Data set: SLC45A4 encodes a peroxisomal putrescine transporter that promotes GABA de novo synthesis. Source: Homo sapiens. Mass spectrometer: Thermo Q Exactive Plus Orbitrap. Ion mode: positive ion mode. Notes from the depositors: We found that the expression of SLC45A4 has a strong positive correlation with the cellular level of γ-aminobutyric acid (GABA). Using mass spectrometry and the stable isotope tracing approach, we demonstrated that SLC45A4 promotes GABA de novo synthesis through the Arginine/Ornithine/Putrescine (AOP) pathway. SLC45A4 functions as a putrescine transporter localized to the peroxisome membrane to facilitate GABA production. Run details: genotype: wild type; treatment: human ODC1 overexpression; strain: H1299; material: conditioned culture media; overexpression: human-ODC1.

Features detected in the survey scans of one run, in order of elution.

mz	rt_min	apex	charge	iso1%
521.170	5.96	1.4e5	-	-
396.166	5.96	1.1e5	-	-
402.234	5.96	7.4e4	-	-
153.200	5.96	6.4e4	-	-
460.312	5.96	6.2e4	-	-
146.980	5.96	5.9e4	-	-
520.334	5.96	5.9e4	-	-
206.067	5.96	5.7e4	-	-
185.165	5.96	5.0e4	-	-
227.139	5.96	5.0e4	-	-
113.108	5.97	1.3e5	-	-
234.170	5.97	9.4e4	-	-
90.056	5.97	7.9e4	-	-
518.317	5.97	6.2e4	-	-
201.026	5.97	6.0e4	-	-
153.102	5.97	5.3e4	-	-
680.443	5.97	4.6e4	-	-
139.050	5.97	1.8e5	-	-
204.994	5.97	1.5e5	-	-
158.165	5.97	1.0e5	-	-
339.060	5.97	9.7e4	-	-
143.057	5.97	6.2e4	-	-
407.075	5.97	5.3e4	-	-
342.239	5.97	5.3e4	-	-
636.417	5.97	5.2e4	-	-
167.118	5.97	5.0e4	-	-
139.087	5.97	4.6e4	-	-
75.101	5.97	4.5e4	-	-
317.008	5.98	7.3e4	-	-
212.165	5.98	6.7e4	-	-
304.285	5.98	6.2e4	-	-
235.118	5.98	5.3e4	-	-
387.140	5.98	5.2e4	-	-
226.129	5.98	1.1e5	-	-
254.124	5.98	6.3e4	-	-
141.041	5.99	1.2e5	-	-
178.994	5.99	7.7e4	-	-
459.102	5.99	5.5e4	-	-
213.153	5.99	5.1e4	-	-
250.058	5.99	4.6e4	-	-
